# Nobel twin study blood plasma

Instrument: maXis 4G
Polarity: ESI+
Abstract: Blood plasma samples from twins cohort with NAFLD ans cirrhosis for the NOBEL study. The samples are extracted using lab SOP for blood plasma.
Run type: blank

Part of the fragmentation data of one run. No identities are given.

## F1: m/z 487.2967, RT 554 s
"263.0463","77"
"319.1074","74"
"320.1113","12"
"375.1703","59"
"376.1757","18"
"431.2362","100"
"432.2354","47"
"471.3356","13"
"485.1151","61"
"487.2994","83"

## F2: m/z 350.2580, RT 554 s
"85.0993","9"
"112.0277","50"
"130.9990","15"
"231.1490","7"
"239.2363","14"
"257.2499","9"
"295.1923","7"
"313.2762","8"
"331.2134","10"
"350.2608","100"

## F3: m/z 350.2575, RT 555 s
"77.0026","18"
"95.0833","17"
"112.0306","15"
"130.9989","42"
"184.0707","32"
"231.1420","48"
"264.2747","27"
"275.2591","21"
"313.2728","20"
"350.2580","100"

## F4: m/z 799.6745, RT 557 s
"124.9981","6"
"146.9829","5"
"184.0724","100"
"311.1865","10"
"796.6219","10"
"797.6252","9"

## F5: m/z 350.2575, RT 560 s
"85.1013","6"
"131.0027","11"
"239.2368","11"
"264.2774","6"
"295.1960","7"
"313.2043","6"
"313.2716","12"
"331.2187","14"
"331.2811","7"
"350.2576","100"

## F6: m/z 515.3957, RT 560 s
"112.0292","10"
"223.0483","17"
"231.1434","19"
"295.1969","9"
"313.2088","10"
"331.2146","13"
"350.2575","100"
"350.7600","52"
"351.2601","14"
"359.2623","9"

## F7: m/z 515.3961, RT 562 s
"112.0273","10"
"231.1420","14"
"295.1944","7"
"313.2029","8"
"331.2141","14"
"350.2579","100"
"350.7588","48"
"351.2600","12"
"387.2411","8"
"515.3971","12"

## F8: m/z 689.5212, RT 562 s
"313.2762","32"
"353.2684","61"
"354.2704","88"
"355.2721","100"
"356.2733","39"
"359.2439","98"
"359.7474","34"
"360.2431","37"
"405.2143","28"
"524.3845","25"

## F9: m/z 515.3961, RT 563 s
"131.0014","6"
"231.1412","12"
"295.1935","11"
"313.2059","14"
"331.2123","14"
"350.2560","100"
"350.7581","50"
"351.2598","12"
"387.2407","8"
"515.3923","11"

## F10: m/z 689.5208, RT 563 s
"313.2768","52"
"353.2672","61"
"354.2712","89"
"355.2723","95"
"356.2741","50"
"359.2426","100"
"359.7450","48"
"360.2441","77"
"405.2236","28"
"524.8832","21"

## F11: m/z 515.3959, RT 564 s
"149.0097","6"
"223.0467","12"
"231.1452","15"
"295.1898","6"
"313.2034","6"
"331.2200","7"
"350.2563","100"
"350.7579","43"
"387.2449","8"
"495.3519","6"

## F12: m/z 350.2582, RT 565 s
"125.0040","29"
"131.0877","32"
"184.0736","100"
"230.1387","35"
"231.1525","32"
"264.2725","57"
"265.2688","49"
"313.2737","40"
"348.2480","29"
"350.2563","67"

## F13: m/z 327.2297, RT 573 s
"95.0852","13"
"123.1035","16"
"148.0864","12"
"239.0014","16"
"271.2350","13"
"287.1208","15"
"299.9016","11"
"310.3131","12"
"325.2852","18"
"327.2326","100"

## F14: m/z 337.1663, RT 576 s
"130.9981","16"
"187.0042","24"
"189.0049","23"
"199.0292","17"
"203.0235","23"
"213.0216","11"
"217.0385","15"
"239.0583","12"
"335.1524","15"
"337.1673","100"

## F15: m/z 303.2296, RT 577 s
"109.0966","4"
"176.9509","3"
"189.0146","4"
"219.8553","4"
"260.0803","3"
"273.2047","4"
"281.3037","4"
"287.1035","3"
"301.2807","3"
"303.2312","100"

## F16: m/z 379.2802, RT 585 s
"86.0936","11"
"111.0046","9"
"131.0659","9"
"184.0729","31"
"236.2396","12"
"247.1466","14"
"295.1053","15"
"338.2086","12"
"339.1687","19"
"379.2811","100"

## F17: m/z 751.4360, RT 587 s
"125.0007","12"
"184.0734","100"
"185.0106","4"
"185.0720","5"
"301.1796","4"
"556.5092","4"
"568.5027","5"
"751.4335","19"

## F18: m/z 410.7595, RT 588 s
"87.1017","30"
"136.9291","29"
"181.0202","43"
"184.0728","68"
"244.0877","29"
"337.1675","39"
"343.1922","100"
"361.2022","94"
"392.7820","33"
"410.7564","44"

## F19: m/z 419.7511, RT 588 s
"86.0936","45"
"163.0177","100"
"164.0220","66"
"184.0726","85"
"191.0174","42"
"223.0388","48"
"339.2234","73"
"340.2292","36"
"357.2306","36"
"362.1689","67"

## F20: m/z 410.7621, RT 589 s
"184.0780","52"
"189.0099","31"
"200.9945","23"
"216.0587","25"
"337.1844","27"
"338.2055","30"
"339.2198","30"
"343.2007","100"
"361.2025","74"
"371.2692","25"

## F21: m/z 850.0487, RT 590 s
"137.1339","15"
"184.0731","100"
"217.9946","15"
"320.9282","14"
"357.9449","14"
"599.5098","17"
"631.5714","13"
"713.8753","15"
"808.0005","85"
"846.6189","16"

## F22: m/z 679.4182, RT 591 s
"150.0679","1"
"184.0699","2"
"205.0925","1"
"219.1723","2"
"267.1249","1"
"547.1954","1"
"622.8819","1"
"673.5160","1"
"677.3995","4"
"679.4185","100"

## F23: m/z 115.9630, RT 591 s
"92.9497","16"
"115.9632","100"

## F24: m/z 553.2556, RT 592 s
"85.1021","11"
"149.1252","13"
"210.1130","14"
"472.8737","11"
"507.3643","13"
"527.9893","14"
"536.9980","31"
"537.5024","14"
"539.4261","11"
"553.2515","100"

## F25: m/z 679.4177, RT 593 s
"184.0721","7"
"187.0951","2"
"323.1849","2"
"367.2760","2"
"431.4218","2"
"546.3214","2"
"557.7249","2"
"676.4014","2"
"677.4078","4"
"679.4189","100"

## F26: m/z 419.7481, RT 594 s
"125.0054","58"
"140.9803","51"
"151.0055","47"
"163.0148","100"
"184.0739","92"
"191.0380","58"
"290.1309","54"
"339.2172","52"
"361.1644","59"
"408.3009","51"

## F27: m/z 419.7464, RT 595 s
"131.0044","27"
"157.0187","44"
"169.0104","38"
"184.0723","100"
"191.0028","38"
"223.0289","32"
"325.1528","31"
"359.1536","39"
"361.1646","97"
"419.7405","27"

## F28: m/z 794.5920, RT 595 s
"124.9978","8"
"184.0728","100"
"185.0796","4"
"782.5653","14"
"792.5858","7"
"794.5923","13"

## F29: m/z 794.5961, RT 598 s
"124.9984","7"
"146.9805","8"
"184.0722","100"
"185.0752","11"
"782.5611","14"
"792.5918","6"
"794.5988","12"

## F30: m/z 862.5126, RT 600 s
"86.0948","50"
"179.0653","35"
"184.0695","100"
"185.0857","43"
"283.9975","53"
"621.4851","94"
"622.4900","53"
"804.5600","34"
"860.5994","52"
"862.5161","56"
